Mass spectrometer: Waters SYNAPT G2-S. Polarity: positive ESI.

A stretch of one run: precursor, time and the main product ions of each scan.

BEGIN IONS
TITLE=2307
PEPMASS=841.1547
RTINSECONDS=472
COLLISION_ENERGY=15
129.1019 100
84.0816 75
835.3768 72
837.0319 67
136.0755 62
120.0798 62
718.0841 54
819.3162 50
836.7188 50
812.6467 48
803.5169 47
765.3750 43
793.0529 41
717.4299 41
END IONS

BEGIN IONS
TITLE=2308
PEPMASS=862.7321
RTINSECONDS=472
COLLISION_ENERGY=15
727.5981 100
698.5612 75
847.6917 73
668.5633 72
702.5541 72
857.1374 67
120.0807 65
136.0755 60
734.0947 58
86.0955 56
849.6636 55
827.3859 55
809.6661 52
823.9209 52
END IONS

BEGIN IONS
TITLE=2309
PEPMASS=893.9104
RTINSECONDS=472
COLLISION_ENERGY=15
821.7900 100
129.1022 84
879.5244 73
797.4797 72
827.4398 70
869.4964 61
824.4941 59
86.0964 59
888.0175 56
824.9853 48
841.9087 44
889.0668 44
783.9883 43
891.7413 43
END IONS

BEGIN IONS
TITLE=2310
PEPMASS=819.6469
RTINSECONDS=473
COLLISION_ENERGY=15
86.0961 100
750.4554 99
729.6260 92
786.8672 78
804.3295 76
777.8833 75
814.4991 74
809.8409 70
800.1725 68
750.7900 67
129.1020 65
810.8256 63
120.0806 61
84.0804 57
END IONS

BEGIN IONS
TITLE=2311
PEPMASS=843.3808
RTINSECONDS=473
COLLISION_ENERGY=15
129.1017 100
821.7890 69
836.5773 59
814.5675 59
773.9271 58
832.5483 56
136.0751 52
757.6961 52
120.0799 50
823.0790 45
752.3466 40
84.0804 40
809.3282 40
793.8620 40
END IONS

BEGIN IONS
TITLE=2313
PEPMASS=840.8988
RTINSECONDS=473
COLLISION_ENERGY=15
703.4222 100
837.7285 84
699.5025 71
778.4070 63
747.5000 62
814.7179 61
775.7563 56
84.0806 56
834.8128 53
129.1021 49
838.2662 47
120.0806 46
804.1707 45
814.3183 45
END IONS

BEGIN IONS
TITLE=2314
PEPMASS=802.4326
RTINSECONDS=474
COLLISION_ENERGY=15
797.3244 100
129.1021 78
750.9872 77
136.0753 77
784.2308 77
800.3176 70
751.8478 65
775.7364 59
84.0800 59
754.2524 54
120.0801 53
110.0721 52
736.0411 50
720.2761 50
END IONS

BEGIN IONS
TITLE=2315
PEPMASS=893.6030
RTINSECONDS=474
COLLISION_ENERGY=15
806.3799 100
882.9521 76
70.0648 74
892.0011 72
815.6028 71
891.6509 65
808.7388 63
825.9655 63
129.1017 59
679.7253 59
86.0968 58
834.1531 57
855.5856 57
863.1369 55
END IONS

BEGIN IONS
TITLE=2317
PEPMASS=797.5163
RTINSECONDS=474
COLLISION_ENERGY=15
129.1018 100
641.1819 85
136.0749 65
735.5411 65
120.0811 64
697.5209 56
757.2871 55
84.0812 53
628.9001 52
752.2849 51
687.4112 51
784.7468 49
725.5768 49
786.6220 46
END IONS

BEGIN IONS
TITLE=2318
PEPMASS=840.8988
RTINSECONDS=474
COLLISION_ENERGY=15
837.4384 100
782.7537 100
837.0038 91
825.8077 86
129.1017 76
838.1888 74
120.0815 59
86.0964 57
826.2542 56
830.4249 55
838.7438 54
839.1649 52
788.4865 49
822.6544 47
END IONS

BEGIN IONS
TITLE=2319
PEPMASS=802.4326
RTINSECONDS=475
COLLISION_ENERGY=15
129.1034 100
798.4461 95
136.0765 91
86.0964 86
699.7413 75
731.9374 67
792.4747 62
753.9528 60
796.7258 59
714.3499 51
765.5930 50
749.9612 47
755.7507 47
702.1006 46
END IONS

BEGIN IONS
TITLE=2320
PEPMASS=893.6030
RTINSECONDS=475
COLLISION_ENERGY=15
893.5961 100
129.1023 80
805.7598 72
877.4082 62
836.1788 57
120.0805 55
824.4908 55
742.2839 53
864.4898 53
890.2798 53
839.0986 52
717.4227 51
883.1945 50
874.6469 50
END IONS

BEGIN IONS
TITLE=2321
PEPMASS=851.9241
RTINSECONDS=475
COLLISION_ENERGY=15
120.0800 100
136.0756 82
843.9328 81
841.0328 66
846.1385 65
86.0964 63
800.7081 59
730.3862 48
817.2449 47
837.7283 47
832.8237 46
129.1025 43
828.9269 43
670.6473 43
END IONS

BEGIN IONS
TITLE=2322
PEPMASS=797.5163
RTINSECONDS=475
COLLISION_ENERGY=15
743.1659 100
120.0814 97
129.1024 91
759.2070 90
759.6827 80
136.0752 70
86.0966 63
787.4431 62
639.7430 61
746.2728 57
687.7493 57
789.4076 54
761.2079 52
84.0801 49
END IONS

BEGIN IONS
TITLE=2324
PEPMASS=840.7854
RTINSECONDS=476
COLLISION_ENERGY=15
812.6032 100
783.8960 95
54.0634 91
726.6703 85
75.0892 75
107.8500 72
641.3838 61
832.4609 61
494.2328 60
120.0810 53
809.8647 53
84.0808 53
73.0480 52
86.0966 52
END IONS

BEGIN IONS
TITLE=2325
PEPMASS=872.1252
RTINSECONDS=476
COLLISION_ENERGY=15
866.9184 100
798.9395 77
120.0814 68
136.0754 65
854.3506 64
858.1297 63
129.1017 57
868.8675 52
862.0499 50
756.9367 50
870.5399 49
857.4955 48
699.1565 48
868.6357 48
END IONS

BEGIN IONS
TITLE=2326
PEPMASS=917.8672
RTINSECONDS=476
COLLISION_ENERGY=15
907.5401 100
896.7084 95
888.2607 92
825.2122 79
136.0759 78
129.1014 75
820.9520 64
854.3801 64
120.0823 63
86.0963 59
892.2353 57
911.0693 56
909.5296 54
860.5600 53
END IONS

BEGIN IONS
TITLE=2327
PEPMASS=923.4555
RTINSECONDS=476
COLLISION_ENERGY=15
836.6882 100
919.5272 97
871.6707 89
915.2663 81
900.5611 73
910.4986 66
902.0269 61
907.9770 60
872.2816 57
906.8815 55
905.5809 54
921.1025 53
920.4178 52
914.9543 51
END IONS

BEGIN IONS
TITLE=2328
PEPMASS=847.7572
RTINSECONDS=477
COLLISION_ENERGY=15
805.7147 100
136.0747 88
129.1023 84
826.1544 83
843.4945 80
822.4396 78
831.2307 77
830.8293 74
739.3391 73
824.5358 73
841.9573 72
844.4875 70
120.0805 67
841.6105 65
END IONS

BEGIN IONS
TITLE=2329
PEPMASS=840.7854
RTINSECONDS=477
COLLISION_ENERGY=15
826.3194 100
129.1023 79
86.0967 77
120.0809 76
84.0813 64
797.1567 63
790.5921 53
839.0897 52
828.8011 49
829.3269 49
825.3024 45
832.9402 44
827.4963 44
761.4247 43
END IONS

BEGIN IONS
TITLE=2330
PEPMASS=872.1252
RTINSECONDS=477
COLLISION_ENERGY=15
154.1884 100
828.4156 65
784.2705 61
861.7986 60
859.9276 55
120.0809 54
859.8360 54
863.4484 51
818.8336 51
848.3231 50
851.1719 50
845.0190 50
86.0962 40
136.0761 40
END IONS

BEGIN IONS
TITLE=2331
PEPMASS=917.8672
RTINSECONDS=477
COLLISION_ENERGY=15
905.9895 100
883.7444 90
893.3827 68
901.5386 63
911.0530 62
905.0043 58
910.0339 53
120.0809 53
914.9601 53
136.0763 50
761.4020 48
867.8522 48
801.4088 44
879.4360 44
END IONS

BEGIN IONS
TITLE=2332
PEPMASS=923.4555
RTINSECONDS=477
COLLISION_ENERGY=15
868.3486 100
885.8131 99
911.6597 96
917.2084 87
896.0084 83
808.6827 81
899.4771 78
772.5224 77
884.3881 76
915.8152 72
894.0717 70
84.0808 70
901.5568 69
904.5402 65
END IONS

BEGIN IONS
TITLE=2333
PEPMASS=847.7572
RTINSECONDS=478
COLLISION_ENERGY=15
777.1190 100
129.1029 99
84.0812 92
790.5317 89
835.7304 84
744.7414 81
774.8942 79
838.9913 71
827.6644 69
799.3558 60
777.6978 59
814.0659 58
775.2033 57
759.8968 56
END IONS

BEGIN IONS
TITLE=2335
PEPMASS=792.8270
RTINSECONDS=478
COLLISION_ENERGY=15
57.8972 100
120.0804 89
758.5191 78
57.0794 77
785.3589 76
715.4666 67
129.1021 65
128.0699 65
767.5655 63
88.0186 59
120.8942 58
61.9217 57
162.0996 52
84.0806 50
END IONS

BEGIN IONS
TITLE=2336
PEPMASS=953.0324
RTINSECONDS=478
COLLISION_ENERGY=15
947.7232 100
953.0341 99
866.1251 71
943.9979 66
894.5303 64
947.7648 58
942.1089 52
947.5161 50
931.4458 49
942.7921 48
932.4200 48
120.0815 47
136.0748 46
891.9313 44
END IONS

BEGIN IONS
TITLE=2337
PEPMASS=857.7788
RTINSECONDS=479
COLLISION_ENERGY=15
120.0805 100
129.1008 87
796.0564 82
837.9309 63
84.0810 62
809.5428 58
136.0747 55
799.4240 53
856.2380 51
822.7718 50
719.6587 48
853.8095 47
779.0850 46
828.8689 45
END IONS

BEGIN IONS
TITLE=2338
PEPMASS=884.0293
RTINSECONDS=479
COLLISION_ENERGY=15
870.3464 100
845.5258 96
129.1021 92
136.0756 90
120.0804 82
854.6852 82
825.0890 80
874.6356 67
876.5086 60
70.0649 60
870.3657 57
879.3496 55
666.6740 52
845.1743 52
END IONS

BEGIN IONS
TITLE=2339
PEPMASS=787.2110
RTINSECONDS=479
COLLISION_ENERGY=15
129.1035 100
84.0802 90
705.7978 87
763.1024 80
86.0964 79
780.2054 66
663.6389 62
728.4385 53
737.5111 53
754.6254 49
136.0751 49
721.2719 49
762.7299 49
755.1776 48
END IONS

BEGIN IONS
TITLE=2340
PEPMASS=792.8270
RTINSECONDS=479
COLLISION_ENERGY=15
84.0807 100
129.1017 90
763.2134 84
685.2182 83
784.6158 72
714.8846 72
120.0803 70
717.4245 57
712.2015 57
723.6708 53
786.5547 50
782.3553 49
160.9654 48
760.7781 48
END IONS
